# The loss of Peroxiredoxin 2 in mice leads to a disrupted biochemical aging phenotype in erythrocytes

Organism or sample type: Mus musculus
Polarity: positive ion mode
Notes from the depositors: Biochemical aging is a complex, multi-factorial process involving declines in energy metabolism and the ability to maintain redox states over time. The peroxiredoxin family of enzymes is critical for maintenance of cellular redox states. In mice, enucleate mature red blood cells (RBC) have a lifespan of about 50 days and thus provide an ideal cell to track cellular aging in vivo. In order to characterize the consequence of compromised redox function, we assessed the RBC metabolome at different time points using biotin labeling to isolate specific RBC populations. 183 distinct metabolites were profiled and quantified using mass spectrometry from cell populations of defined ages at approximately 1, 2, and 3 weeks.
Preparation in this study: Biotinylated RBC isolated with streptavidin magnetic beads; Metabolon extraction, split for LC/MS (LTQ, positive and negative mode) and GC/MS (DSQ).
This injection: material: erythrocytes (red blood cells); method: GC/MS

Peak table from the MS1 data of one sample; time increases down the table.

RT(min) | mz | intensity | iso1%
14.28 | 135.3 | 7.8e4 | -
14.28 | 87.3 | 6.9e4 | -
14.28 | 190.4 | 8.4e4 | -
14.29 | 414.8 | 7.9e4 | -
14.29 | 253.1 | 1.1e5 | 21
14.29 | 148.4 | 8.5e4 | -
14.30 | 206.2 | 2.4e5 | -
14.30 | 189.2 | 7.2e4 | -
14.30 | 205.4 | 1.5e5 | -
14.31 | 340.3 | 1.0e5 | -
14.31 | 132.2 | 7.1e4 | -
14.31 | 271.3 | 6.8e4 | -
14.32 | 204.2 | 1.2e5 | -
14.32 | 295.1 | 7.4e4 | -
14.33 | 249.1 | 1.2e5 | -
14.33 | 211.1 | 7.0e4 | -
14.33 | 177.1 | 1.1e5 | -
14.33 | 132.6 | 9.5e4 | -
14.34 | 355.1 | 1.6e5 | -
14.34 | 129.1 | 1.1e5 | -
14.34 | 69.1 | 8.3e4 | -
14.34 | 357.2 | 6.9e4 | -
14.34 | 399.1 | 9.5e4 | -
14.34 | 146.2 | 8.7e4 | -
14.35 | 96.0 | 1.9e5 | -
14.35 | 325.0 | 1.5e5 | -
14.36 | 430.0 | 6.8e4 | -
14.36 | 220.8 | 1.7e5 | -
14.36 | 268.2 | 7.1e4 | -
14.37 | 354.8 | 1.2e5 | -
14.37 | 95.2 | 8.0e4 | -
14.37 | 132.0 | 7.3e4 | -
14.38 | 265.1 | 1.5e5 | -
14.38 | 415.1 | 1.2e5 | -
14.38 | 219.1 | 1.1e5 | -
14.38 | 197.1 | 8.9e4 | 22
14.38 | 72.3 | 2.9e5 | -
14.38 | 135.3 | 8.6e4 | -
14.39 | 103.0 | 7.7e4 | -
14.39 | 68.9 | 6.9e4 | -
